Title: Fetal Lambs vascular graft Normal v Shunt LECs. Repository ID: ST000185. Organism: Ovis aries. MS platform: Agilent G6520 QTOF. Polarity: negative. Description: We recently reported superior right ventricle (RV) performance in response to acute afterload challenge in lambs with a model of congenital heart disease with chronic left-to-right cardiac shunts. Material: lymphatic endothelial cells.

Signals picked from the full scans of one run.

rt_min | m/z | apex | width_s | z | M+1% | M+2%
6.42 | 622.543 | 9.1e3 | 16 | - | - | -
6.42 | 734.467 | 8.3e3 | 16 | - | - | -
6.42 | 124.007 | 8.2e3 | 16 | - | - | -
6.42 | 968.300 | 7.7e3 | 16 | - | - | -
6.42 | 218.103 | 7.1e3 | 16 | - | - | -
6.42 | 800.412 | 6.2e3 | 16 | - | - | -
6.44 | 266.803 | 5.0e4 | 16 | - | - | -
6.44 | 326.758 | 2.0e4 | 16 | - | - | -
6.44 | 1086.216 | 6.4e3 | 16 | - | - | -
6.45 | 150.886 | 2.0e4 | 16 | - | - | -
6.45 | 328.755 | 1.6e4 | 16 | - | - | -
6.45 | 170.833 | 6.3e3 | 22 | - | - | -
6.52 | 506.503 | 1.2e4 | 5 | - | - | -
6.52 | 123.979 | 9.7e3 | 5 | - | - | -
6.52 | 738.280 | 8.7e3 | 5 | 1 | 29 | 54
6.52 | 790.236 | 8.5e3 | 5 | - | - | -
6.52 | 968.061 | 8.0e3 | 6 | - | - | -
6.52 | 330.675 | 8.0e3 | 5 | - | - | -
6.52 | 800.218 | 6.3e3 | 6 | - | - | -
6.54 | 128.007 | 1.1e5 | 5 | - | - | -
6.54 | 562.451 | 2.9e4 | 5 | - | - | -
6.54 | 152.849 | 2.2e4 | 5 | - | - | -
6.54 | 792.231 | 1.9e4 | 5 | - | - | -
6.54 | 618.398 | 1.7e4 | 5 | - | - | -
6.54 | 678.340 | 1.4e4 | 5 | - | - | -
6.54 | 798.220 | 1.3e4 | 5 | - | - | -
6.54 | 185.951 | 1.2e4 | 5 | 1 | 9 | -
6.54 | 616.402 | 9.5e3 | 5 | 1 | 28 | -
6.55 | 145.029 | 5.0e4 | 5 | - | - | -
6.55 | 560.454 | 3.3e4 | 5 | - | - | -
6.55 | 324.685 | 1.2e4 | 5 | - | - | -
6.55 | 622.391 | 1.0e4 | 5 | - | - | -
6.55 | 972.052 | 7.6e3 | 6 | 1 | 36 | -
6.55 | 212.790 | 7.5e3 | 5 | - | - | -
6.55 | 556.462 | 7.3e3 | 5 | - | - | -
6.55 | 882.144 | 6.0e3 | 6 | - | - | -
6.57 | 270.734 | 5.6e4 | 5 | - | - | -
6.57 | 442.570 | 2.3e4 | 5 | - | - | -
6.57 | 620.394 | 1.7e4 | 5 | - | - | -
6.57 | 210.793 | 1.5e4 | 5 | - | - | -
6.57 | 218.053 | 9.7e3 | 5 | - | - | -
6.57 | 146.950 | 9.1e3 | 5 | - | - | -
6.59 | 970.056 | 9.4e3 | 6 | - | - | -
6.59 | 1028.001 | 9.1e3 | 6 | 1 | 49 | 94
6.59 | 912.113 | 8.5e3 | 6 | - | - | -
6.59 | 1026.005 | 6.5e3 | 6 | - | - | -
6.59 | 795.232 | 6.0e3 | 6 | - | - | -
6.59 | 883.146 | 5.8e3 | 6 | - | - | -
6.64 | 386.715 | 9.2e3 | 217 | - | - | -
6.65 | 980.017 | 1.1e5 | 39 | 1 | 21 | 4
6.65 | 966.001 | 7.6e4 | 35 | 1 | 58 | 11
6.65 | 996.011 | 1.0e4 | 91 | 1 | 23 | -
6.65 | 1015.983 | 5.8e3 | 91 | 1 | 30 | -
6.67 | 212.839 | 6.9e3 | 218 | - | - | -
6.72 | 384.717 | 9.6e3 | 217 | - | - | -
6.90 | 255.233 | 6.1e3 | 195 | - | - | -
7.00 | 119.036 | 2.6e4 | 251 | - | - | -
7.10 | 281.249 | 9.2e3 | 201 | - | - | -
7.17 | 151.055 | 1.3e4 | 90 | - | - | -
7.47 | 982.992 | 5.3e4 | 216 | 1 | 22 | -
7.77 | 170.833 | 1.3e4 | 209 | - | - | -
7.99 | 248.972 | 6.2e3 | 220 | - | - | -
8.04 | 124.007 | 9.0e3 | 117 | - | - | -
8.10 | 172.830 | 1.0e4 | 215 | - | - | -
8.10 | 168.836 | 8.6e3 | 211 | - | - | -
8.69 | 566.581 | 6.3e3 | 217 | - | - | -
8.92 | 127.051 | 6.9e3 | 107 | - | - | -
9.00 | 145.062 | 7.4e4 | 160 | 1 | 7 | 2
9.07 | 203.020 | 1.1e4 | 92 | 1 | 8 | -
9.25 | 855.978 | 7.6e3 | 215 | - | - | -
9.42 | 912.337 | 9.2e3 | 217 | - | - | -
9.42 | 910.342 | 7.9e3 | 217 | 1 | 76 | -
9.44 | 622.543 | 1.1e4 | 217 | 1 | 12 | -
9.44 | 970.296 | 1.0e4 | 217 | - | - | -
9.45 | 794.422 | 2.6e4 | 218 | - | - | -
9.45 | 150.887 | 2.1e4 | 217 | - | - | -
9.45 | 793.437 | 6.6e3 | 216 | - | - | -
9.45 | 766.442 | 6.6e3 | 217 | - | - | -
9.47 | 796.419 | 2.3e4 | 218 | - | - | -
9.49 | 616.552 | 1.0e4 | 219 | - | - | -
9.49 | 968.300 | 8.7e3 | 217 | 1 | 64 | -
9.49 | 972.292 | 8.3e3 | 217 | - | - | -
9.49 | 1086.217 | 8.1e3 | 217 | - | - | -
9.49 | 1144.178 | 6.7e3 | 217 | - | - | -
9.50 | 504.628 | 2.2e4 | 217 | - | - | -
9.50 | 620.546 | 1.7e4 | 217 | - | - | -
9.50 | 736.464 | 1.2e4 | 217 | - | - | -
9.50 | 734.468 | 9.6e3 | 217 | - | - | -
9.50 | 1146.169 | 7.7e3 | 217 | - | - | -
9.50 | 882.360 | 6.6e3 | 217 | - | - | -
9.50 | 824.401 | 6.4e3 | 217 | - | - | -
9.52 | 94.925 | 2.8e4 | 218 | - | - | -
9.52 | 272.795 | 1.7e4 | 217 | - | - | -
9.52 | 506.625 | 1.1e4 | 217 | - | - | -
9.52 | 854.378 | 9.9e3 | 217 | 1 | 46 | -
9.52 | 790.430 | 8.3e3 | 217 | - | - | -
9.52 | 154.881 | 7.7e3 | 218 | - | - | -
9.52 | 674.513 | 6.2e3 | 219 | - | - | -
9.54 | 738.460 | 1.1e4 | 217 | - | - | -
9.54 | 1088.210 | 7.8e3 | 217 | 1 | 52 | -
9.54 | 649.527 | 5.8e3 | 217 | - | - | -
9.55 | 678.505 | 1.5e4 | 217 | - | - | -
9.55 | 498.638 | 8.5e3 | 217 | - | - | -
9.55 | 448.667 | 6.6e3 | 217 | - | - | -
9.55 | 914.334 | 6.4e3 | 217 | - | - | -
9.57 | 883.359 | 6.0e3 | 113 | - | - | -
9.59 | 800.413 | 6.3e3 | 217 | - | - | -
9.60 | 798.416 | 1.3e4 | 218 | - | - | -
9.60 | 795.426 | 6.7e3 | 217 | - | - | -
9.60 | 648.528 | 5.8e3 | 217 | - | - | -
9.62 | 326.759 | 2.1e4 | 217 | - | - | -
9.62 | 618.549 | 1.7e4 | 217 | - | - | -
9.62 | 446.670 | 1.6e4 | 217 | - | - | -
9.64 | 792.425 | 1.8e4 | 218 | - | - | -
9.64 | 676.508 | 1.3e4 | 217 | - | - | -
9.64 | 208.845 | 1.1e4 | 218 | - | - | -
9.64 | 852.382 | 9.5e3 | 217 | - | - | -
9.64 | 556.596 | 7.5e3 | 217 | - | - | -
9.65 | 266.804 | 5.0e4 | 217 | - | - | -
9.65 | 560.590 | 3.1e4 | 217 | - | - | -
9.65 | 500.634 | 2.3e4 | 217 | - | - | -
9.65 | 442.676 | 2.2e4 | 217 | - | - | -
9.65 | 558.593 | 2.2e4 | 217 | - | - | -
9.65 | 680.502 | 9.9e3 | 217 | - | - | -
9.67 | 268.801 | 8.0e4 | 217 | - | - | -
9.67 | 502.632 | 2.9e4 | 217 | - | - | -
9.67 | 562.587 | 2.8e4 | 217 | - | - | -
9.67 | 444.673 | 2.5e4 | 217 | - | - | -
9.67 | 1028.254 | 9.9e3 | 217 | 1 | 49 | 89
9.69 | 270.798 | 5.3e4 | 217 | - | - | -
9.69 | 440.679 | 8.6e3 | 217 | - | - | -
9.69 | 765.444 | 5.8e3 | 217 | - | - | -
9.72 | 92.928 | 4.4e4 | 218 | - | - | -
9.72 | 564.584 | 1.6e4 | 217 | - | - | -
9.72 | 1026.260 | 7.2e3 | 217 | - | - | -
9.72 | 677.507 | 6.1e3 | 217 | - | - | -
9.74 | 210.842 | 1.4e4 | 218 | - | - | -
9.75 | 328.756 | 1.8e4 | 217 | - | - | -
9.75 | 853.381 | 6.5e3 | 217 | - | - | -
9.75 | 823.405 | 6.0e3 | 217 | - | - | -
9.77 | 856.374 | 6.1e3 | 217 | - | - | -
9.90 | 955.974 | 2.3e5 | 214 | - | - | -
9.90 | 957.970 | 7.4e4 | 217 | - | - | -
9.94 | 152.884 | 2.1e4 | 218 | - | - | -
9.95 | 154.062 | 1.4e4 | 24 | - | - | -
9.99 | 958.973 | 1.5e4 | 215 | - | - | -
10.00 | 162.839 | 8.4e3 | 96 | - | - | -
10.12 | 956.975 | 4.2e4 | 217 | - | - | -
10.14 | 197.808 | 2.1e4 | 78 | - | - | -
10.14 | 195.811 | 1.6e4 | 92 | - | - | -
10.22 | 218.103 | 5.8e4 | 7 | 1 | 12 | -
10.22 | 187.042 | 2.7e4 | 8 | - | - | -
10.22 | 1033.988 | 1.0e4 | 136 | 1 | 28 | -
10.22 | 199.805 | 1.0e4 | 77 | - | - | -
10.22 | 160.842 | 9.7e3 | 104 | - | - | -
10.22 | 276.062 | 5.9e3 | 7 | - | - | -
10.25 | 146.983 | 5.3e4 | 7 | 1 | 4 | 37
10.25 | 1010.026 | 2.1e4 | 10 | 1 | 24 | 5
10.27 | 185.994 | 5.4e4 | 9 | - | - | -
10.27 | 187.991 | 1.8e4 | 9 | 1 | 7 | -
10.29 | 966.001 | 1.9e5 | 10 | 1 | 21 | 4
10.29 | 201.038 | 7.9e4 | 4 | 1 | 7 | -
10.29 | 240.049 | 7.4e4 | 5 | 1 | 9 | -
10.29 | 157.011 | 1.9e4 | 6 | - | - | -
10.29 | 89.024 | 1.3e4 | 7 | - | - | -
10.30 | 125.873 | 7.5e3 | 32 | - | - | -
10.30 | 102.957 | 6.0e3 | 7 | - | - | -
10.32 | 196.022 | 4.0e4 | 10 | 1 | 8 | -
10.32 | 171.027 | 2.1e4 | 14 | 1 | 7 | -
10.34 | 150.017 | 1.3e4 | 13 | - | - | -
10.35 | 128.035 | 3.2e5 | 16 | 1 | 6 | 1
10.35 | 279.059 | 3.7e4 | 10 | 1 | 13 | -
10.35 | 442.031 | 1.2e4 | 11 | - | - | -
10.35 | 360.028 | 8.7e3 | 12 | - | - | -
10.35 | 118.969 | 5.9e3 | 30 | - | - | -
10.37 | 210.038 | 8.4e4 | 12 | 1 | 9 | 2
10.37 | 292.039 | 1.2e4 | 12 | - | - | -
10.37 | 232.020 | 9.5e3 | 12 | - | - | -
10.37 | 524.031 | 7.9e3 | 12 | - | - | -
10.39 | 374.042 | 1.8e4 | 12 | - | - | -
10.39 | 116.972 | 1.7e4 | 26 | - | - | -
10.39 | 538.045 | 1.2e4 | 12 | 1 | 23 | -
10.39 | 606.029 | 5.9e3 | 13 | - | - | -
10.40 | 456.044 | 1.9e4 | 12 | 1 | 18 | -
10.40 | 314.022 | 8.7e3 | 12 | - | - | -
10.40 | 362.981 | 7.3e3 | 21 | - | - | -
10.42 | 273.127 | 8.4e3 | 39 | - | - | -
10.42 | 620.046 | 8.0e3 | 12 | - | - | -
10.44 | 702.048 | 6.5e3 | 10 | - | - | -
10.44 | 444.984 | 5.7e3 | 24 | - | - | -
10.52 | 470.032 | 6.8e3 | 50 | - | - | -
10.54 | 619.019 | 1.8e4 | 49 | - | - | -
10.54 | 715.037 | 1.3e4 | 39 | - | - | -
10.54 | 388.029 | 8.2e3 | 60 | - | - | -
10.55 | 633.035 | 2.1e4 | 44 | 1 | 21 | -
10.57 | 551.032 | 3.4e4 | 46 | - | - | -
10.59 | 59.014 | 6.2e4 | 78 | - | - | -
10.59 | 469.029 | 5.1e4 | 50 | - | - | -
10.59 | 537.017 | 2.5e4 | 53 | - | - | -
10.59 | 821.001 | 6.9e3 | 49 | - | - | -
10.60 | 701.021 | 1.3e4 | 45 | 1 | 26 | -
10.60 | 687.005 | 7.3e3 | 49 | - | - | -
10.62 | 738.999 | 9.6e3 | 59 | - | - | -
10.64 | 305.023 | 5.2e4 | 67 | - | - | -
10.64 | 455.013 | 3.1e4 | 60 | - | - | -
10.64 | 806.988 | 1.3e4 | 70 | - | - | -
10.64 | 605.003 | 8.1e3 | 59 | 1 | 32 | -
10.65 | 387.026 | 7.0e4 | 60 | - | - | -
10.65 | 495.004 | 6.7e3 | 71 | - | - | -
10.65 | 783.014 | 6.3e3 | 43 | - | - | -
10.65 | 552.035 | 5.8e3 | 44 | - | - | -
10.67 | 209.004 | 1.2e4 | 71 | - | - | -
10.67 | 523.001 | 1.0e4 | 65 | - | - | -
10.69 | 223.020 | 3.2e4 | 69 | - | - | -
10.70 | 373.010 | 3.6e4 | 67 | - | - | -
10.70 | 291.007 | 2.3e4 | 70 | 1 | 9 | -
10.70 | 440.998 | 9.5e3 | 70 | - | - | -
10.72 | 724.983 | 9.8e3 | 66 | - | - | -
10.72 | 358.996 | 9.4e3 | 72 | - | - | -
10.72 | 888.987 | 6.8e3 | 51 | - | - | -
10.74 | 142.020 | 1.5e4 | 73 | - | - | -
10.74 | 276.993 | 6.1e3 | 72 | - | - | -
10.79 | 127.001 | 7.2e4 | 88 | - | - | -
10.79 | 509.018 | 1.0e4 | 69 | - | - | -
10.79 | 642.980 | 9.9e3 | 67 | - | - | -
10.80 | 141.017 | 3.0e5 | 76 | - | - | -
10.84 | 656.996 | 1.1e4 | 66 | 1 | 21 | -
10.89 | 696.982 | 6.4e3 | 68 | - | - | -
10.92 | 492.990 | 1.4e4 | 78 | - | - | -
11.00 | 748.946 | 5.8e3 | 66 | - | - | -
11.04 | 410.987 | 1.9e4 | 128 | - | - | -
11.04 | 574.993 | 1.4e4 | 70 | - | - | -
11.07 | 560.978 | 1.1e4 | 70 | - | - | -
11.09 | 427.017 | 1.5e4 | 72 | - | - | -
11.09 | 614.982 | 7.0e3 | 72 | - | - | -
11.12 | 345.015 | 2.0e4 | 104 | - | - | -
11.14 | 413.002 | 8.6e3 | 75 | - | - | -
11.19 | 263.015 | 6.0e3 | 77 | - | - | -
11.25 | 600.969 | 6.7e3 | 65 | - | - | -
11.32 | 478.974 | 9.7e3 | 81 | - | - | -
11.34 | 330.999 | 9.6e3 | 91 | - | - | -
11.44 | 396.971 | 1.3e4 | 110 | - | - | -
11.44 | 112.985 | 9.4e3 | 113 | - | - | -
11.45 | 175.043 | 9.1e3 | 64 | - | - | -
11.49 | 181.009 | 6.2e3 | 205 | - | - | -
11.50 | 532.981 | 7.4e3 | 105 | - | - | -
11.57 | 232.965 | 1.0e4 | 88 | - | - | -
11.57 | 518.966 | 6.6e3 | 87 | 1 | 15 | -
11.57 | 354.960 | 6.2e3 | 67 | - | - | -
11.59 | 314.968 | 1.3e4 | 95 | 1 | 9 | -
11.60 | 328.984 | 2.3e4 | 121 | - | - | -
11.60 | 368.976 | 1.1e4 | 70 | - | - | -
11.60 | 420.932 | 6.2e3 | 67 | - | - | -
11.62 | 436.962 | 6.7e3 | 71 | - | - | -
11.62 | 516.950 | 5.9e3 | 66 | 1 | 17 | -
11.62 | 272.957 | 5.8e3 | 68 | - | - | -
11.64 | 450.978 | 8.5e3 | 86 | - | - | -
11.69 | 434.947 | 8.6e3 | 67 | - | - | -
11.84 | 151.026 | 5.0e4 | 21 | 1 | 8 | -
11.99 | 246.981 | 2.5e4 | 153 | - | - | -
12.04 | 173.104 | 7.6e3 | 45 | - | - | -
12.30 | 167.021 | 1.9e4 | 25 | - | - | -
12.60 | 236.015 | 8.4e3 | 26 | - | - | -
12.62 | 290.023 | 7.9e3 | 25 | - | - | -
12.64 | 146.046 | 1.4e5 | 12 | 1 | 7 | 1
12.64 | 168.028 | 8.8e4 | 13 | 1 | 7 | 2
12.64 | 250.030 | 2.5e4 | 13 | 1 | 9 | -
12.64 | 128.035 | 2.3e4 | 13 | 1 | 7 | -
12.64 | 273.992 | 2.2e4 | 14 | 1 | 9 | -
12.64 | 359.044 | 2.1e4 | 9 | 1 | 14 | -
12.64 | 337.062 | 1.0e4 | 8 | 1 | 13 | -
12.64 | 570.972 | 9.9e3 | 10 | 1 | 17 | -
12.64 | 465.008 | 9.5e3 | 9 | 1 | 20 | 13
12.64 | 315.080 | 8.9e3 | 9 | - | - | -
12.64 | 676.937 | 8.0e3 | 10 | 1 | 20 | 17
12.64 | 505.000 | 7.8e3 | 10 | - | - | -
12.64 | 399.036 | 7.7e3 | 10 | - | - | -
12.64 | 610.965 | 6.2e3 | 12 | - | - | -
12.65 | 485.920 | 1.3e4 | 23 | 1 | 14 | -
12.65 | 379.955 | 1.3e4 | 22 | 1 | 10 | -
12.65 | 208.020 | 1.2e4 | 14 | - | - | -
12.65 | 355.994 | 8.0e3 | 26 | - | - | -
12.67 | 313.984 | 1.1e4 | 15 | - | - | -
12.67 | 419.948 | 9.5e3 | 16 | - | - | -
12.69 | 591.884 | 9.7e3 | 25 | - | - | -
12.69 | 697.849 | 6.2e3 | 29 | 1 | 19 | -
12.70 | 525.912 | 6.9e3 | 25 | - | - | -
12.72 | 909.776 | 8.8e3 | 35 | 1 | 18 | -
12.79 | 182.043 | 1.9e4 | 11 | 1 | 9 | -
12.79 | 160.061 | 1.7e4 | 11 | 1 | 6 | -
12.89 | 131.082 | 2.0e4 | 29 | 1 | 8 | -
12.94 | 213.085 | 6.3e3 | 36 | - | - | -
13.05 | 146.101 | 7.0e3 | 35 | 1 | 12 | -
13.10 | 167.080 | 1.2e4 | 38 | - | - | -
13.12 | 568.954 | 7.4e3 | 38 | - | - | -
13.14 | 145.098 | 9.1e4 | 37 | - | - | -
13.14 | 227.101 | 1.1e4 | 34 | 1 | 14 | -
13.14 | 291.055 | 5.9e3 | 36 | 1 | 13 | -
13.15 | 357.026 | 8.1e3 | 38 | - | - | -
13.15 | 397.014 | 6.7e3 | 34 | - | - | -
13.17 | 313.185 | 9.0e3 | 26 | - | - | -
13.19 | 462.990 | 7.3e3 | 39 | 1 | 14 | -
13.19 | 502.979 | 6.8e3 | 37 | 1 | 15 | -
13.19 | 652.788 | 5.8e3 | 63 | - | - | -
13.22 | 185.091 | 9.5e3 | 40 | 1 | 10 | -
13.24 | 286.973 | 1.1e4 | 138 | 1 | 8 | -
13.24 | 392.936 | 5.9e3 | 66 | - | - | -
13.25 | 352.944 | 9.8e3 | 66 | - | - | -
13.30 | 758.752 | 6.3e3 | 61 | - | - | -
13.40 | 204.970 | 1.2e4 | 144 | - | - | -
13.44 | 270.942 | 1.4e4 | 77 | 1 | 8 | -
13.45 | 864.716 | 5.8e3 | 71 | - | - | -
13.47 | 310.934 | 8.5e3 | 72 | - | - | -
13.50 | 970.681 | 8.0e3 | 71 | - | - | -
13.52 | 930.688 | 2.3e4 | 70 | 1 | 14 | -
13.52 | 376.906 | 8.3e3 | 74 | - | - | -
13.55 | 824.724 | 3.5e4 | 71 | - | - | -
13.55 | 718.759 | 1.8e4 | 68 | - | - | -
13.55 | 1036.652 | 1.1e4 | 64 | - | - | -
13.57 | 579.809 | 7.7e3 | 48 | - | - | -
13.59 | 632.792 | 7.6e3 | 49 | - | - | -
13.60 | 612.795 | 3.1e4 | 79 | - | - | -
13.60 | 506.831 | 2.2e4 | 92 | 1 | 10 | 6
13.60 | 546.823 | 9.3e3 | 90 | - | - | -
13.60 | 176.983 | 6.3e3 | 165 | - | - | -
13.60 | 771.742 | 5.7e3 | 42 | - | - | -
13.64 | 665.777 | 8.6e3 | 44 | 1 | 18 | -
13.64 | 685.774 | 7.5e3 | 43 | - | - | -
13.64 | 738.757 | 6.1e3 | 45 | - | - | -
13.65 | 559.813 | 8.3e3 | 44 | - | - | -
13.69 | 347.885 | 1.4e4 | 62 | - | - | -
13.69 | 367.881 | 9.7e3 | 54 | 1 | 22 | -
13.72 | 400.867 | 6.6e4 | 87 | 1 | 6 | -
13.75 | 440.859 | 2.1e4 | 82 | - | - | -
13.85 | 334.895 | 3.4e4 | 80 | - | - | -
13.89 | 294.903 | 5.4e4 | 91 | - | - | -
14.00 | 188.939 | 8.3e4 | 106 | - | - | -
14.05 | 228.931 | 2.2e4 | 95 | - | - | -
14.32 | 122.967 | 1.9e4 | 104 | - | - | -
14.67 | 140.012 | 1.0e4 | 11 | - | - | -
14.89 | 306.076 | 1.1e4 | 18 | - | - | -
14.92 | 416.840 | 9.0e3 | 76 | - | - | -
15.04 | 248.972 | 5.7e3 | 146 | - | - | -
15.09 | 350.869 | 7.5e3 | 79 | - | - | -
15.10 | 526.164 | 1.2e4 | 12 | 1 | 33 | 11
15.12 | 310.877 | 1.3e4 | 75 | - | - | -
15.19 | 391.004 | 1.3e4 | 18 | 1 | 25 | 20
15.20 | 353.048 | 1.2e5 | 18 | 1 | 20 | 8
15.20 | 375.030 | 1.8e4 | 17 | 1 | 23 | 9
15.35 | 307.111 | 6.8e4 | 10 | 1 | 18 | 6
15.35 | 373.082 | 1.3e4 | 10 | 1 | 19 | -
15.37 | 229.134 | 1.6e4 | 11 | 1 | 19 | -
15.37 | 329.029 | 6.8e3 | 9 | 1 | 14 | -
15.42 | 138.941 | 7.9e3 | 66 | - | - | -
15.47 | 204.913 | 2.6e4 | 66 | - | - | -
15.50 | 161.045 | 9.5e3 | 10 | 1 | 9 | -
15.50 | 432.815 | 6.3e3 | 58 | - | - | -
15.54 | 244.905 | 6.8e3 | 67 | - | - | -
15.64 | 117.019 | 2.0e4 | 11 | 1 | 6 | -
15.64 | 139.001 | 1.2e4 | 11 | 1 | 7 | -
15.65 | 133.014 | 2.3e4 | 10 | 1 | 5 | 2
15.67 | 115.004 | 7.4e3 | 11 | 1 | 8 | -
15.69 | 220.887 | 1.3e4 | 39 | - | - | -
15.70 | 326.851 | 9.6e3 | 50 | - | - | -
15.77 | 606.073 | 2.3e4 | 10 | 1 | 21 | 6
15.77 | 628.055 | 1.2e4 | 9 | 1 | 21 | 7
15.77 | 644.029 | 5.9e3 | 10 | 1 | 21 | 13
15.90 | 224.906 | 8.8e3 | 23 | - | - | -
15.92 | 174.911 | 6.2e3 | 11 | - | - | -
15.94 | 158.934 | 6.3e3 | 32 | - | - | -
15.94 | 256.860 | 5.9e3 | 39 | - | - | -
15.95 | 260.873 | 1.3e4 | 27 | - | - | -
15.95 | 418.781 | 6.4e3 | 26 | - | - | -
15.97 | 240.880 | 1.1e4 | 39 | - | - | -
16.02 | 118.942 | 4.6e4 | 51 | 1 | 2 | 7
16.04 | 216.982 | 1.0e4 | 6 | - | - | -
16.05 | 276.847 | 1.7e4 | 47 | - | - | -
16.07 | 434.753 | 6.4e3 | 41 | - | - | -
16.09 | 396.799 | 6.0e3 | 40 | - | - | -
16.14 | 374.814 | 7.7e3 | 44 | - | - | -
16.22 | 336.858 | 6.0e3 | 43 | - | - | -
16.27 | 252.907 | 6.1e3 | 32 | 1 | 18 | -
16.37 | 216.910 | 5.4e4 | 41 | 1 | 2 | -
16.40 | 265.042 | 1.5e4 | 17 | - | - | -
16.42 | 363.009 | 7.0e3 | 15 | - | - | -
16.47 | 174.932 | 1.0e4 | 27 | - | - | -
16.49 | 472.781 | 8.6e3 | 39 | - | - | -
16.54 | 488.754 | 1.1e4 | 26 | - | - | -
16.54 | 96.961 | 1.1e4 | 37 | - | - | -
16.54 | 352.832 | 8.9e3 | 33 | - | - | -
16.54 | 608.697 | 6.9e3 | 25 | - | - | -
16.54 | 234.881 | 6.8e3 | 29 | - | - | -
16.55 | 232.883 | 3.5e4 | 27 | - | - | -
16.55 | 254.875 | 5.8e3 | 29 | - | - | -
16.55 | 194.928 | 5.8e3 | 31 | - | - | -
16.57 | 134.916 | 4.2e4 | 47 | - | - | -
16.57 | 218.908 | 6.2e3 | 40 | - | - | -
16.59 | 292.821 | 1.2e4 | 46 | - | - | -
16.59 | 390.788 | 7.5e3 | 37 | - | - | -
16.59 | 368.807 | 5.9e3 | 23 | - | - | -
